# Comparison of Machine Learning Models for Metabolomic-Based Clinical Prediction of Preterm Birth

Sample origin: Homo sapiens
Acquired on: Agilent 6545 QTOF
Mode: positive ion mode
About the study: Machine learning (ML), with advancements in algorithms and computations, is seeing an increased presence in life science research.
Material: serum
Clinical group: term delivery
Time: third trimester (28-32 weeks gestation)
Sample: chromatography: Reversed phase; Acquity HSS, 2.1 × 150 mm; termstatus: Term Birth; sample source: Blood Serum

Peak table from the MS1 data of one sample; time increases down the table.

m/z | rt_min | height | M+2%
227.161 | 5.47 | 4.9e2 | -
223.169 | 5.48 | 1.1e3 | -
237.121 | 5.48 | 7.6e2 | -
608.376 | 5.49 | 6.8e2 | -
299.182 | 5.49 | 5.1e2 | -
279.120 | 5.49 | 1.4e3 | -
241.203 | 5.49 | 7.4e2 | -
300.252 | 5.49 | 5.2e2 | -
343.171 | 5.50 | 2.7e3 | -
287.146 | 5.50 | 2.6e3 | -
191.068 | 5.50 | 1.3e3 | -
182.190 | 5.50 | 1.3e3 | -
386.240 | 5.50 | 5.2e2 | -
194.086 | 5.50 | 6.8e2 | -
208.086 | 5.51 | 2.1e3 | -
284.057 | 5.51 | 1.8e3 | -
273.168 | 5.51 | 1.4e3 | -
125.541 | 5.51 | 1.0e3 | -
214.143 | 5.51 | 8.8e2 | -
139.006 | 5.51 | 8.4e2 | -
123.080 | 5.51 | 7.1e2 | -
283.050 | 5.51 | 5.9e2 | -
251.086 | 5.51 | 4.4e2 | -
233.076 | 5.51 | 2.8e3 | -
171.101 | 5.51 | 1.8e3 | -
415.163 | 5.51 | 1.5e3 | -
421.180 | 5.51 | 7.2e2 | -
431.136 | 5.51 | 5.0e2 | -
253.104 | 5.51 | 4.9e2 | -
227.059 | 5.52 | 2.3e3 | -
125.096 | 5.52 | 7.5e2 | -
180.033 | 5.52 | 6.6e2 | -
245.069 | 5.52 | 5.1e2 | -
309.166 | 5.52 | 4.7e2 | -
253.140 | 5.52 | 2.4e3 | -
223.130 | 5.52 | 1.7e3 | -
227.125 | 5.52 | 1.3e3 | -
135.048 | 5.52 | 7.7e2 | -
160.057 | 5.52 | 5.8e2 | -
155.060 | 5.52 | 4.9e2 | -
497.308 | 5.53 | 6.6e2 | -
516.281 | 5.53 | 5.3e2 | -
215.127 | 5.54 | 1.2e3 | -
156.559 | 5.54 | 5.9e2 | -
375.198 | 5.54 | 6.6e2 | -
233.138 | 5.54 | 6.5e2 | -
277.102 | 5.54 | 6.4e2 | -
321.129 | 5.54 | 6.0e2 | -
223.093 | 5.55 | 7.9e2 | -
567.333 | 5.56 | 1.4e3 | -
212.201 | 5.56 | 2.4e3 | -
329.156 | 5.56 | 7.4e2 | -
154.123 | 5.57 | 5.9e2 | -
327.176 | 5.57 | 4.4e2 | -
101.060 | 5.58 | 1.4e3 | -
179.002 | 5.58 | 8.6e2 | -
202.017 | 5.58 | 7.2e2 | -
234.992 | 5.58 | 6.5e2 | -
225.146 | 5.58 | 6.2e2 | -
285.130 | 5.58 | 5.3e2 | -
269.136 | 5.58 | 2.2e3 | -
283.150 | 5.58 | 1.4e3 | -
197.115 | 5.58 | 1.3e3 | -
217.989 | 5.58 | 1.3e3 | -
160.991 | 5.59 | 1.2e3 | -
137.054 | 5.60 | 5.6e2 | -
115.964 | 5.60 | 4.7e2 | -
235.154 | 5.60 | 1.8e3 | -
239.125 | 5.61 | 9.6e2 | -
331.151 | 5.61 | 9.4e2 | -
351.111 | 5.61 | 8.6e2 | -
611.359 | 5.61 | 7.8e2 | -
208.130 | 5.61 | 6.2e2 | -
237.109 | 5.62 | 6.4e2 | -
235.092 | 5.62 | 1.3e3 | -
267.120 | 5.62 | 1.1e3 | -
205.083 | 5.62 | 9.6e2 | -
245.174 | 5.62 | 9.1e2 | -
281.099 | 5.62 | 6.0e2 | -
311.146 | 5.62 | 4.9e2 | -
271.115 | 5.63 | 2.7e3 | -
249.109 | 5.63 | 1.9e3 | -
221.078 | 5.63 | 1.6e3 | -
161.065 | 5.63 | 1.2e3 | -
209.093 | 5.63 | 4.7e2 | -
247.086 | 5.63 | 4.7e2 | -
444.315 | 5.63 | 4.6e2 | -
307.151 | 5.63 | 4.6e2 | -
191.128 | 5.63 | 3.0e3 | -
99.080 | 5.63 | 2.5e3 | -
218.087 | 5.63 | 1.8e3 | -
450.274 | 5.63 | 1.1e3 | -
434.158 | 5.63 | 9.0e2 | -
291.051 | 5.63 | 6.8e2 | -
223.049 | 5.63 | 5.9e2 | -
238.142 | 5.63 | 5.5e2 | -
217.082 | 5.63 | 5.3e2 | -
315.156 | 5.63 | 5.1e2 | -
112.990 | 5.63 | 5.0e2 | -
405.206 | 5.63 | 4.6e2 | -
212.098 | 5.63 | 4.4e2 | -
403.228 | 5.63 | 4.4e2 | -
292.070 | 5.64 | 1.6e3 | -
172.028 | 5.64 | 1.5e3 | -
465.200 | 5.64 | 1.4e3 | -
202.113 | 5.64 | 9.0e2 | -
156.068 | 5.64 | 8.7e2 | -
419.224 | 5.64 | 7.3e2 | -
345.187 | 5.64 | 6.4e2 | -
117.091 | 5.65 | 9.2e2 | -
71.086 | 5.65 | 8.5e2 | -
285.065 | 5.65 | 7.5e2 | -
136.056 | 5.65 | 7.2e2 | -
275.101 | 5.66 | 2.7e3 | -
177.088 | 5.67 | 1.6e3 | -
186.221 | 5.67 | 1.5e3 | -
273.120 | 5.67 | 5.6e2 | -
234.112 | 5.67 | 1.6e3 | -
184.206 | 5.68 | 1.3e3 | -
142.122 | 5.68 | 8.0e2 | -
293.135 | 5.68 | 4.4e2 | -
235.130 | 5.69 | 6.4e2 | -
122.096 | 5.69 | 5.8e2 | -
128.106 | 5.70 | 4.4e2 | -
239.162 | 5.70 | 7.5e2 | -
220.130 | 5.70 | 4.8e2 | -
139.112 | 5.70 | 4.5e2 | -
181.119 | 5.71 | 5.1e2 | -
475.206 | 5.71 | 2.7e3 | -
275.125 | 5.72 | 4.8e2 | -
219.098 | 5.72 | 4.8e2 | -
488.342 | 5.72 | 4.5e2 | -
207.159 | 5.73 | 1.3e3 | -
285.130 | 5.73 | 1.1e3 | -
247.153 | 5.73 | 6.0e2 | -
88.509 | 5.73 | 5.2e2 | -
280.165 | 5.74 | 6.1e2 | -
267.156 | 5.74 | 4.7e2 | -
176.071 | 5.74 | 9.7e2 | -
263.125 | 5.74 | 4.4e2 | -
130.065 | 5.75 | 5.4e2 | -
153.128 | 5.77 | 1.3e3 | -
151.070 | 5.77 | 1.2e3 | -
135.117 | 5.77 | 5.7e2 | -
315.177 | 5.77 | 5.5e2 | -
263.184 | 5.77 | 5.1e2 | -
98.984 | 5.77 | 1.4e3 | -
355.126 | 5.77 | 1.2e3 | -
296.185 | 5.77 | 7.7e2 | -
227.164 | 5.77 | 7.3e2 | -
299.143 | 5.77 | 4.8e2 | -
463.250 | 5.78 | 8.4e2 | -
301.118 | 5.78 | 5.5e2 | -
332.211 | 5.78 | 1.4e3 | -
310.200 | 5.79 | 1.1e3 | -
357.187 | 5.79 | 2.5e3 | -
91.504 | 5.79 | 5.7e2 | -
238.142 | 5.81 | 6.2e2 | -
265.103 | 5.81 | 6.8e2 | -
146.980 | 5.81 | 6.4e2 | -
309.130 | 5.81 | 5.5e2 | -
507.276 | 5.82 | 4.4e2 | -
241.140 | 5.82 | 1.5e3 | -
249.109 | 5.82 | 1.4e3 | -
300.216 | 5.82 | 1.2e3 | -
274.141 | 5.82 | 1.2e3 | -
314.231 | 5.82 | 1.1e3 | -
246.130 | 5.83 | 9.6e2 | -
251.088 | 5.83 | 5.5e2 | -
311.145 | 5.84 | 1.0e3 | -
324.135 | 5.84 | 8.9e2 | -
469.192 | 5.84 | 6.2e2 | -
220.086 | 5.84 | 6.1e2 | -
341.189 | 5.84 | 5.8e2 | -
327.143 | 5.84 | 5.7e2 | -
334.137 | 5.84 | 5.3e2 | -
219.589 | 5.84 | 5.3e2 | -
140.068 | 5.84 | 5.1e2 | -
212.098 | 5.84 | 3.2e3 | -
425.212 | 5.84 | 3.2e3 | -
321.121 | 5.84 | 3.1e3 | -
202.113 | 5.84 | 2.7e3 | -
223.048 | 5.84 | 2.1e3 | -
229.075 | 5.84 | 1.7e3 | -
297.062 | 5.84 | 1.6e3 | -
155.038 | 5.84 | 1.2e3 | -
360.056 | 5.84 | 1.1e3 | -
331.617 | 5.84 | 6.8e2 | -
217.089 | 5.84 | 6.8e2 | -
333.037 | 5.84 | 5.4e2 | -
296.107 | 5.84 | 5.3e2 | -
449.222 | 5.84 | 4.5e2 | -
169.052 | 5.84 | 4.5e2 | -
117.091 | 5.85 | 1.3e3 | -
332.120 | 5.85 | 7.9e2 | -
245.047 | 5.85 | 6.6e2 | -
203.112 | 5.85 | 6.0e2 | -
231.107 | 5.85 | 4.7e2 | -
319.083 | 5.85 | 4.6e2 | -
313.148 | 5.86 | 3.2e3 | -
